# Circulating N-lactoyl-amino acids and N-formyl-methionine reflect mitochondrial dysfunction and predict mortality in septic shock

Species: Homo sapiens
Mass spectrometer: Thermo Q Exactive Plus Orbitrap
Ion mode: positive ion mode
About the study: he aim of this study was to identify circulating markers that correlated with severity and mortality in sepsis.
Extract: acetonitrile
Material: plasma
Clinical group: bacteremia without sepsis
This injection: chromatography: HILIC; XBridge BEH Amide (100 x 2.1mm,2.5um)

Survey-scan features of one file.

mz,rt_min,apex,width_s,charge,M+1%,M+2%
301.170,6.98,5.2e5,6,-,-,-
80.050,6.98,3.9e5,72,-,-,-
344.014,6.98,1.7e5,28,-,-,-
85.040,6.98,1.6e5,443,-,-,-
673.117,6.98,7.2e4,18,-,-,-
176.103,6.98,6.5e4,27,-,-,-
87.046,6.98,5.7e4,12,-,-,-
346.131,6.98,5.3e4,23,-,-,-
239.106,6.98,4.5e4,34,-,-,-
96.056,6.98,3.4e4,9,-,-,-
368.002,6.98,3.0e4,71,-,-,-
200.092,6.98,2.6e4,6,-,-,-
965.202,7.00,2.6e4,13,-,-,-
225.145,7.00,2.4e4,13,-,-,-
106.050,7.02,4.2e4,37,-,-,-
251.160,7.04,5.9e4,7,-,-,-
309.166,7.06,8.4e5,6,1,12,-
315.186,7.06,6.6e5,6,1,7,-
291.155,7.06,1.0e5,7,-,-,-
297.175,7.06,7.8e4,8,-,-,-
314.182,7.06,4.0e4,6,-,-,-
677.052,7.06,3.4e4,14,-,-,-
255.047,7.06,3.2e4,16,-,-,-
339.080,7.06,2.8e4,10,-,-,-
191.103,7.08,7.5e5,38,-,-,-
359.044,7.08,4.5e5,43,1,10,-
317.056,7.08,3.9e5,257,-,-,-
347.017,7.08,3.4e5,32,-,-,-
353.036,7.08,2.1e5,33,-,-,-
157.061,7.08,1.3e5,54,-,-,-
682.064,7.08,8.1e4,21,-,-,-
390.982,7.08,7.6e4,45,-,-,-
288.088,7.08,5.4e4,58,-,-,-
711.065,7.08,4.6e4,22,-,-,-
158.081,7.08,4.6e4,70,-,-,-
154.061,7.08,4.4e4,29,-,-,-
116.082,7.08,4.3e4,15,-,-,-
720.012,7.08,4.3e4,17,-,-,-
124.039,7.08,4.2e4,114,-,-,-
704.046,7.08,4.1e4,24,-,-,-
